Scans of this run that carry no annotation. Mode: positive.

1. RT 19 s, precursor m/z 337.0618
62.9824|2.8, 103.9847|1.3, 132.0032|14.6, 138.0525|6.8, 146.0188|5.2, 160.0342|2.7, 164.0293|2.2, 175.0453|8.0, 178.0085|5.5, 182.0423|1.5, 203.0766|14.0, 204.0243|26.2, 217.0558|5.8, 221.0525|1.8, 221.0871|5.3, 233.0508|5.4, 235.0664|1.6, 247.0663|6.0, 261.0452|2.9, 279.0561|15.2, 293.0721|1.3, 337.0616|100.0

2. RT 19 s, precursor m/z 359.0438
62.9825|7.6, 132.0032|7.9, 134.0189|3.8, 138.0525|4.0, 146.0187|3.4, 160.0342|2.5, 189.0611|1.9, 199.9905|16.3, 204.0242|11.9, 226.0061|3.0, 243.0326|1.7, 255.0325|7.7, 257.0480|7.3, 269.0482|48.9, 271.0637|1.8, 283.0272|1.5, 287.0587|14.8, 301.0382|12.6, 313.0381|1.7, 315.0536|4.1, 341.0337|1.5, 359.0435|100.0

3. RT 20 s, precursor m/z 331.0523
56.9655|21.4, 125.1074|8.2, 142.0176|4.8, 144.0333|4.4, 164.0231|7.1, 172.0279|4.7, 181.0647|9.2, 197.0598|3.8, 199.0753|18.4, 200.0231|4.6, 201.0546|7.0, 213.0543|4.5, 217.0855|7.1, 225.0545|51.2, 231.0648|4.6, 243.0650|46.0, 251.0335|5.0, 261.0755|10.1, 269.0443|26.5, 287.0547|76.1, 305.0653|26.0, 331.0511|100.0

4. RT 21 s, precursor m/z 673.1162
132.0032|3.2, 138.0525|1.9, 175.0455|1.3, 182.0420|2.4, 199.9912|6.6, 203.0765|2.4, 204.0241|9.9, 217.0559|1.8, 221.0891|1.6, 233.0502|2.2, 238.9890|1.2, 247.0664|1.7, 255.0341|1.8, 279.0559|3.7, 315.0795|55.7, 323.0183|1.5, 337.0619|100.0, 359.0427|3.7, 381.0251|33.9, 504.2315|1.5, 673.1105|3.7

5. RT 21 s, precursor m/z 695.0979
68.0101|5.8, 83.9635|6.1, 89.0542|4.9, 104.9471|5.1, 199.9905|16.2, 203.0748|6.3, 204.0244|17.7, 269.0484|24.5, 287.0587|10.3, 301.0388|8.5, 315.0809|32.7, 337.0620|76.8, 359.0433|100.0, 403.0071|22.7

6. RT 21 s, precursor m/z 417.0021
82.9164|1.8, 91.0240|2.0, 103.8915|1.8, 120.0257|2.1, 172.9381|2.2, 199.9904|22.4, 255.0329|11.5, 269.0479|4.3, 323.0194|6.2, 335.0233|2.2, 337.0360|6.0, 353.0295|3.0, 359.0432|7.9, 381.0251|100.0, 394.2731|2.2

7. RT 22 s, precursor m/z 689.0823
94.0857|3.8, 113.9625|4.0, 182.0421|5.0, 182.8685|4.5, 238.2503|4.0, 298.6800|4.8, 315.0796|100.0, 353.0364|31.2, 396.9919|10.8, 581.1905|4.4, 626.4288|5.1

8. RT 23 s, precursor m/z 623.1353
56.9655|1.7, 125.1074|1.6, 164.0228|1.2, 181.0644|1.9, 199.0756|3.5, 200.0231|1.4, 217.0862|1.3, 225.0545|14.6, 231.0652|1.3, 243.0651|16.2, 245.0448|1.2, 251.0338|1.3, 261.0760|4.1, 269.0443|10.1, 287.0549|41.6, 305.0656|14.8, 331.0447|100.0, 349.0552|3.7, 623.1309|1.1

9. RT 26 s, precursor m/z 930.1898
83.9977|1.8, 132.0657|21.2, 160.0604|82.3, 240.2784|2.3, 247.0923|3.2, 293.0977|100.0, 353.3271|2.1, 748.5596|2.3

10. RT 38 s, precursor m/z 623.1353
56.9657|6.6, 70.0026|5.0, 102.9342|6.1, 199.0766|10.8, 225.0532|10.9, 243.0650|16.2, 269.0444|11.7, 287.0544|41.3, 305.0657|18.5, 331.0448|100.0, 440.1692|6.2, 454.2128|6.6, 525.3853|6.0

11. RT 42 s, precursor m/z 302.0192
70.0659|22.0, 71.9301|5.5, 72.9377|9.2, 99.0923|11.5, 101.9636|5.6, 112.0998|100.0, 114.9354|11.8, 130.9669|9.8, 132.9456|7.0, 132.9820|5.0, 157.0061|5.4, 162.0085|6.7, 171.9928|7.0, 172.0304|5.9, 174.0078|6.7, 186.0453|8.0, 212.0239|6.6, 217.0265|13.3, 229.9977|11.5, 243.0052|11.6, 258.0291|4.9, 302.0190|18.1

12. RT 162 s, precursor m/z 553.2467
53.9708|5.4, 175.0236|7.4, 437.2349|10.1, 448.3392|8.3, 458.9823|7.6, 495.2402|23.1, 544.0422|7.3, 553.2460|100.0

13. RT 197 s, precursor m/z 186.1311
61.0112|41.4, 62.9904|11.3, 63.0324|3.2, 72.9989|3.5, 75.0267|19.8, 77.0060|11.0, 77.0672|3.6, 79.0216|49.3, 84.9604|16.0, 93.0371|50.5, 95.0165|28.0, 102.9700|4.1, 107.0526|11.2, 121.0683|5.5, 127.0938|3.6, 135.0843|4.3, 145.1038|19.9, 162.9080|4.2, 163.1149|100.0, 175.0314|13.3, 181.1259|6.5

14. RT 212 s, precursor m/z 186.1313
61.0112|41.5, 62.9904|5.8, 71.0863|4.0, 75.0268|25.1, 77.0059|12.7, 77.0604|2.7, 79.0216|48.4, 81.0008|4.6, 84.9603|7.4, 93.0371|50.1, 95.0164|26.1, 96.9955|4.2, 107.0529|11.5, 121.0687|3.6, 127.0940|6.2, 139.0387|4.0, 145.1042|25.5, 163.1149|100.0, 171.0760|4.9, 175.0320|3.4, 176.0222|3.0, 181.1263|5.1

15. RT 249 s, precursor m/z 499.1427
56.9655|71.0, 70.9811|28.2, 72.9603|4.2, 88.9914|9.7, 241.0533|15.8, 242.0253|6.8, 243.0686|14.4, 245.0500|3.4, 257.0478|23.7, 259.0639|53.3, 260.0354|30.3, 260.0610|2.9, 261.0796|48.1, 275.0590|19.3, 277.0380|3.0, 277.0750|10.1, 278.0470|8.0, 279.0899|12.2, 287.0580|4.2, 305.0693|66.6, 323.0800|100.0, 499.1426|61.3

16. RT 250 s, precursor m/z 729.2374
56.9656|41.6, 70.9812|7.6, 241.0541|9.9, 242.0259|6.5, 243.0672|12.2, 257.0479|17.5, 259.0630|29.0, 260.0356|25.5, 261.0797|36.0, 275.0597|13.0, 277.0734|7.3, 278.0473|8.3, 279.0907|6.8, 305.0693|64.9, 323.0802|75.1, 358.7940|5.9, 457.7091|6.2, 499.1428|100.0, 517.0819|6.9, 517.1536|66.8, 550.3640|6.2, 571.6747|6.2

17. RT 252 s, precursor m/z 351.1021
52.9879|4.3, 56.9656|35.2, 70.9811|10.5, 111.9242|6.2, 152.1480|5.1, 243.0691|8.7, 259.0649|20.5, 260.0362|9.3, 261.0802|34.7, 275.0594|6.5, 305.0695|88.1, 323.0802|100.0

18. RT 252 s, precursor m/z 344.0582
95.0166|5.1, 184.0887|5.0, 185.0963|80.2, 200.2363|4.6, 201.0913|6.1, 240.2321|100.0, 241.2354|30.3, 260.9829|6.5, 308.3391|6.5, 308.3707|4.7

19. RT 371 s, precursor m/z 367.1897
77.0609|13.4, 116.9722|34.5, 116.9849|23.6, 131.0007|13.1, 140.0001|16.9, 145.0163|14.9, 157.0161|12.4, 158.9954|24.8, 173.0101|43.5, 174.9902|33.2, 177.0054|28.1, 181.0522|13.4, 185.0108|16.0, 187.0268|10.8, 189.0055|48.8, 191.0210|18.3, 203.0211|16.1, 303.1461|100.0, 308.2393|11.3, 321.1567|61.1, 339.1674|13.9, 344.1735|10.3

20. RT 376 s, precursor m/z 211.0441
52.0532|3.5, 61.0285|3.2, 77.0598|4.4, 119.9574|100.0, 120.9651|5.3, 137.9677|40.7, 151.0115|11.2, 152.0067|58.0, 168.0768|7.1, 169.0803|5.6, 169.9835|8.9, 187.9946|20.7

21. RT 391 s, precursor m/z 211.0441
70.9163|2.5, 77.0675|5.1, 117.9144|2.7, 119.9574|100.0, 120.9648|3.9, 137.9676|34.5, 151.0112|7.9, 152.0067|40.8, 168.0769|5.5, 169.9833|5.4, 187.9943|15.6, 196.8821|3.2

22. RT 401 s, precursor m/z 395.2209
116.9721|27.1, 116.9845|18.4, 131.0002|16.0, 143.0004|10.0, 145.0155|19.7, 158.9951|28.8, 170.9955|17.2, 173.0105|50.3, 174.9900|53.4, 177.0055|37.5, 181.0529|14.1, 185.0104|20.6, 187.0261|14.9, 189.0055|64.3, 191.0217|13.0, 195.0688|10.5, 199.0271|12.9, 203.0212|18.8, 209.0839|15.4, 313.1669|36.8, 331.1776|100.0, 349.1883|52.4

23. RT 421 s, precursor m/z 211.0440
77.0616|4.0, 118.9599|5.8, 119.9573|78.7, 131.1126|5.0, 137.9679|34.4, 151.0117|21.4, 152.0067|100.0, 152.0450|4.7, 168.0768|24.9, 169.0803|12.9, 169.9837|5.1, 187.9948|9.3, 194.0172|6.7

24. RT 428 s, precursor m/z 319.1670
99.8533|4.6, 158.9833|5.1, 319.1660|100.0

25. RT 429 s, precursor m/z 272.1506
148.0876|5.6, 214.0717|5.9, 230.1404|45.0, 231.1241|21.3, 272.1505|100.0

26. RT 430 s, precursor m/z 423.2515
116.9720|29.0, 116.9844|17.0, 131.0002|14.3, 145.0157|15.6, 157.0161|12.0, 158.9950|24.3, 167.0364|14.8, 170.9952|16.2, 173.0106|38.8, 174.9900|60.2, 177.0057|37.1, 181.0522|15.0, 185.0102|19.1, 187.0263|18.9, 189.0055|75.7, 191.0210|18.1, 195.0683|12.4, 199.0260|17.3, 203.0213|22.9, 341.1983|48.8, 359.2087|100.0, 377.2199|43.1

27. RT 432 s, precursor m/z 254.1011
67.0920|11.8, 83.0147|11.8, 151.0009|11.5, 152.0071|15.4, 195.0134|100.0, 249.9152|13.3, 254.1013|51.7

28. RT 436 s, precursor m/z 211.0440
82.0264|3.2, 114.8462|3.8, 119.9573|35.0, 121.0987|3.2, 137.9677|10.4, 150.0663|8.6, 151.0117|17.2, 151.0706|5.7, 152.0067|100.0, 168.0772|17.0, 169.0810|16.2, 176.0688|3.0, 187.9944|6.4, 194.0173|4.9

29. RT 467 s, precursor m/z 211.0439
51.9557|2.6, 66.9266|2.5, 77.0581|4.4, 82.0270|3.5, 119.9573|10.9, 150.0670|5.0, 151.0115|12.2, 151.0699|4.0, 152.0066|100.0, 168.0763|15.6, 169.0802|13.8, 194.0168|6.8, 211.0433|3.4

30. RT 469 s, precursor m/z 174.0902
65.0267|4.0, 92.0376|18.7, 106.0528|5.3, 133.0635|29.8, 174.0901|100.0

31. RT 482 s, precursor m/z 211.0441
77.0558|5.1, 77.0993|3.5, 82.0267|5.2, 109.0763|4.6, 119.9567|5.3, 123.9013|3.7, 151.0113|14.5, 152.0067|100.0, 168.0776|4.8, 169.0798|10.1, 170.0305|12.1

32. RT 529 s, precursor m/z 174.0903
52.0605|2.9, 65.0267|6.9, 77.0531|3.2, 81.9554|2.8, 92.0373|28.4, 103.0333|2.9, 106.0529|3.8, 111.0555|8.3, 133.0636|34.7, 147.0792|3.3, 174.0900|100.0

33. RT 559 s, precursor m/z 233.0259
77.0378|7.4, 83.0609|6.8, 87.9775|45.4, 104.0087|100.0, 105.0037|13.8, 147.0138|18.1, 150.0664|15.1, 222.8254|5.8

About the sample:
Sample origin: Homo sapiens
MS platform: Q Exactive
Study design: Pilot study of an anti-inflammatory diet in patients with active rheumatoid arthritis. Plasma and fecal samples were collected from each patient at three time points (T1, T2, T3) during the diet. Food items and blanks were also run.
Treatment: anti-inflammatory diet
Time: visit T2
Method: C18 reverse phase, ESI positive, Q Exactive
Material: blood plasma
Clinical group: rheumatoid arthritis
Extract: methanol-water (1:1)
Dataset: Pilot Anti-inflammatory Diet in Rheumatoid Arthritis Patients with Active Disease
